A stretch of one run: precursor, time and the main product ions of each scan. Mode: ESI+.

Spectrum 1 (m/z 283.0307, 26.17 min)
55.9820(0.20)
67.0073(0.19)
68.8807(0.19)
79.9844(0.19)
90.9790(0.19)
94.0408(0.22)
143.1672(0.19)
177.8536(0.20)
267.0188(0.34)
268.9970(1.00)

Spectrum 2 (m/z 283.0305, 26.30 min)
61.0422(0.37)
91.0581(0.57)
107.1268(0.32)
115.9747(0.33)
140.9271(0.40)
168.9330(0.38)
184.8153(0.32)
265.1600(0.57)
266.7289(0.38)
268.9982(1.00)

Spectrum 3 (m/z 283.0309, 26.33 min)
89.1193(0.32)
91.0576(0.51)
98.0287(0.29)
149.9297(0.28)
172.8413(0.27)
184.1632(0.30)
223.1100(0.42)
241.1231(0.31)
251.7932(0.30)
268.9978(1.00)

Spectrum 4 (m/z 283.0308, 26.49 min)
91.0572(0.50)
144.8339(0.41)
153.0410(0.26)
163.1121(0.26)
207.0599(0.26)
223.1133(0.27)
229.2384(0.30)
241.1596(0.31)
248.9795(0.48)
268.9976(1.00)

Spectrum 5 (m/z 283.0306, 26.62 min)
54.0358(0.29)
59.9521(0.25)
71.9436(0.26)
75.0515(0.30)
170.0931(0.24)
200.0643(0.24)
204.8560(0.24)
267.0166(0.27)
268.9962(1.00)

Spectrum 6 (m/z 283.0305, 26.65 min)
53.9866(0.39)
91.0578(0.41)
205.0862(0.43)
268.9994(1.00)

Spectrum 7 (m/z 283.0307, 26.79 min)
51.0192(0.26)
69.8771(0.22)
197.2148(0.26)
268.9978(1.00)

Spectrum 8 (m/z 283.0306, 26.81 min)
91.0573(0.57)
118.8702(0.30)
133.9852(0.35)
145.8134(0.33)
149.0239(0.30)
190.1759(0.34)
192.2182(0.30)
217.2408(0.34)
218.8483(0.35)
268.9992(1.00)

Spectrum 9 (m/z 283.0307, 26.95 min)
51.9339(0.50)
71.9153(0.49)
91.0575(0.50)
142.9013(0.52)
163.2043(0.49)
177.0919(0.59)
222.9001(0.58)
226.2285(0.55)
268.9976(1.00)
270.9770(0.48)

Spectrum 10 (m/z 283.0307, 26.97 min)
91.0579(0.31)
103.0044(0.32)
191.1448(0.34)
192.8831(0.31)
195.1192(0.45)
211.8642(0.34)
221.8003(0.32)
224.2701(0.30)
267.0168(0.49)
268.9992(1.00)

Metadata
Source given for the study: environmental samples
Acquired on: Q Exactive
Preparation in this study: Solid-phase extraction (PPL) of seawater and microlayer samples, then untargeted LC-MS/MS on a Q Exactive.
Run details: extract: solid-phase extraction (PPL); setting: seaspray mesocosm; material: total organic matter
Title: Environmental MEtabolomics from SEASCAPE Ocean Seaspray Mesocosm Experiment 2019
